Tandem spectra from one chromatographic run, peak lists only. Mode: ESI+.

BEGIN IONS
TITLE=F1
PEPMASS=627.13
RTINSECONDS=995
609.3286 100
608.5801 25
561.9741 7
567.2937 4
583.4136 4
481.5317 4
566.1154 3
564.1068 2
582.4485 2
562.8624 2
END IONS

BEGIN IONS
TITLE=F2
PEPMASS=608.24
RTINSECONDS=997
542.8344 100
528.7645 41
577.0076 29
519.3518 25
370.0015 24
341.1082 21
547.2043 19
499.1939 18
293.1121 16
434.4510 16
END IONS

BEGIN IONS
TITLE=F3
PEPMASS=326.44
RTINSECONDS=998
232.7711 100
255.0267 92
307.8203 71
284.1984 62
276.0681 55
223.2790 47
293.9437 45
310.0514 42
291.2625 35
251.2370 30
END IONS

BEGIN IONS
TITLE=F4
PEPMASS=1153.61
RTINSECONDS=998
1011.1511 100
1110.3671 79
1107.9329 55
892.2811 49
1134.9342 49
722.3713 39
1012.0430 30
648.7374 29
1047.5540 26
951.5846 25
END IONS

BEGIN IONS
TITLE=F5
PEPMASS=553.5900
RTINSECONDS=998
462.2712 100
534.9944 87
543.9796 54
447.6707 51
243.9672 47
478.1617 47
377.1547 41
449.2687 41
513.7248 30
465.7486 28
END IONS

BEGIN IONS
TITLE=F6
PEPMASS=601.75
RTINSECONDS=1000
536.1182 100
571.4230 57
403.1561 43
503.0361 41
516.5568 39
585.0442 35
541.2241 31
583.3376 30
336.9634 28
528.2001 26
END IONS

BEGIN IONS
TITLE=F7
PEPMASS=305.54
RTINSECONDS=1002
122.1583 100
287.2731 99
137.9865 96
277.1816 87
139.0745 71
275.3276 53
181.1923 38
165.1595 34
259.0223 27
176.9866 24
END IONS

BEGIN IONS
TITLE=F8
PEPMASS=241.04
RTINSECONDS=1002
171.0035 100
239.2616 99
199.1839 79
223.2298 54
169.9162 27
187.0430 26
185.0572 20
120.8977 18
156.9811 14
END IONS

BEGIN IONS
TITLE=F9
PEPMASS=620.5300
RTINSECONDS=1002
555.4130 100
554.6534 15
474.5758 9
541.0820 3
557.0284 3
END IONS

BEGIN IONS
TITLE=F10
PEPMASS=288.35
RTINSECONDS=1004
117.0149 100
172.9435 67
131.0400 46
88.0210 6
115.0167 4
218.0370 3
END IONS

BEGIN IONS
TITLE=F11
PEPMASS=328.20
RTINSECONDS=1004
310.2390 100
225.1988 9
255.9900 7
282.2122 6
230.2777 5
323.2158 4
256.9984 4
267.0566 3
234.1782 3
243.1180 3
END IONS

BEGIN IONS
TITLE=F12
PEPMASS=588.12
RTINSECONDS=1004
569.2043 100
566.6232 70
565.6930 55
577.9819 40
557.7291 23
539.9987 23
416.4630 22
497.0425 20
544.8032 20
549.6763 18
END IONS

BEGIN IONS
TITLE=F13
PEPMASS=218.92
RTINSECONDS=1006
203.2112 100
118.0334 18
172.9009 15
200.8654 15
132.9244 9
161.9066 8
196.2061 8
90.9042 5
146.9502 5
93.0640 4
END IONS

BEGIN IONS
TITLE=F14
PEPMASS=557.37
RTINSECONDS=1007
534.8582 100
547.6974 79
525.4873 77
513.5282 74
482.9607 41
313.3342 32
535.5879 30
485.5804 26
529.4663 26
266.8998 26
END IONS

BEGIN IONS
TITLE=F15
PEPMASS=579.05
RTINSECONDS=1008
561.0453 100
353.0613 69
560.1926 31
518.8868 27
340.6679 18
341.2925 16
352.3543 15
556.1378 9
463.0175 8
562.9308 6
END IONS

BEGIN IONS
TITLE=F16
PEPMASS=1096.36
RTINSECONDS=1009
1052.2965 100
969.5325 41
1078.1506 18
1068.4127 12
1051.5298 10
968.8507 8
1024.2706 5
1034.3029 5
851.4427 5
953.4337 4
END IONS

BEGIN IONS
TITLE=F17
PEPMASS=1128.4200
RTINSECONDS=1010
1084.3417 100
1083.3752 23
1100.3358 22
1110.3856 21
1094.3938 16
996.3926 10
1099.3604 9
1109.5065 8
1066.2587 7
1050.2941 7
END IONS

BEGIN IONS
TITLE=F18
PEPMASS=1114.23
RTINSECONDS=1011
1069.8480 100
1070.5237 59
1095.6443 59
1096.5317 28
985.3916 27
1080.4677 27
1086.6012 25
984.7296 23
1085.9546 22
613.6454 20
END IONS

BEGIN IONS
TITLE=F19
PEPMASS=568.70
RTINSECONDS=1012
504.1280 100
495.4059 29
490.1553 13
496.8938 3
354.8835 3
505.7321 2
481.5383 2
END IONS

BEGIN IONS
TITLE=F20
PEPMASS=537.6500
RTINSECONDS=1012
397.8810 100
523.5541 96
462.0331 91
244.2142 70
465.0916 45
478.3921 39
407.0660 39
493.5483 36
461.3608 35
472.4317 31
END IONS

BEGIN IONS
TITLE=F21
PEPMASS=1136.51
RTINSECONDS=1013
995.3627 100
634.2392 39
1009.4001 27
905.2386 19
1118.6317 12
949.3158 10
525.3750 9
963.5967 8
991.4087 8
761.3028 8
END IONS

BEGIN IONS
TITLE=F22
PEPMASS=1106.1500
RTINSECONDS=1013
863.0704 100
815.0223 67
1088.0647 58
781.2700 38
957.7444 36
684.2377 36
541.5186 33
862.0135 32
551.0265 28
999.5619 27
END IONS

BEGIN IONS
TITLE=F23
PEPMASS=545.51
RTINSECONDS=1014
461.9777 100
522.4211 92
535.6552 56
405.4644 44
244.0271 34
530.9083 34
454.7556 28
493.0129 26
403.1794 25
446.3799 24
END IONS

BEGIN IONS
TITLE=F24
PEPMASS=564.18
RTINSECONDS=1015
504.9576 100
554.5144 34
545.6886 25
542.7280 20
541.4742 19
546.8815 15
510.9244 15
544.4786 14
492.2214 12
533.0585 11
END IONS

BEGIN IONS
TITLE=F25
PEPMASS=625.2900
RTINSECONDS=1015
580.7634 100
340.1639 84
607.2316 74
565.0073 55
270.7793 47
479.4444 45
535.4853 39
503.2725 35
579.0771 34
437.2120 32
END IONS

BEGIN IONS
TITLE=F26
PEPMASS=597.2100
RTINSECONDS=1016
553.2353 100
538.1372 52
551.2294 16
552.5563 11
579.2422 8
537.2787 7
509.3200 4
494.2641 3
465.1565 2
END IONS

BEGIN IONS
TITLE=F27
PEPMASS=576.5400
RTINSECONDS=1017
511.4258 100
497.5103 15
430.8529 12
510.6550 11
369.0066 6
513.1874 4
518.2281 2
END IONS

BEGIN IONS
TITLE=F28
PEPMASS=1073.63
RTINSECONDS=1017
946.3969 100
1055.0444 72
941.4852 64
936.3828 62
641.8518 52
755.4257 52
1054.2783 42
1004.5919 40
798.3676 37
912.5789 32
END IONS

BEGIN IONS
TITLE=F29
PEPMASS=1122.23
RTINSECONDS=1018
1078.3610 100
1077.6803 23
990.1788 19
1060.2375 19
877.3849 15
1104.6012 11
979.2247 8
1094.0504 7
1103.8177 7
878.3214 6
END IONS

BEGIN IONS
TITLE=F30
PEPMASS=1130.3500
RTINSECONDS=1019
1000.1583 100
999.3019 32
838.9495 21
1085.3490 19
1086.3921 17
782.1872 10
511.1849 9
512.0397 8
764.1394 7
1101.1787 5
END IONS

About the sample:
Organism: Okeania lorea
Mass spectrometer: LTQ Advantage Max spectrometer
Study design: Cyanobacterial samples identified as Okeania lorea were analysed by LC-MS/MS for GNPS molecular networking.
Method: LTQ Advantage Max
Project: Cyanobacteria, Okeania lorea
Repository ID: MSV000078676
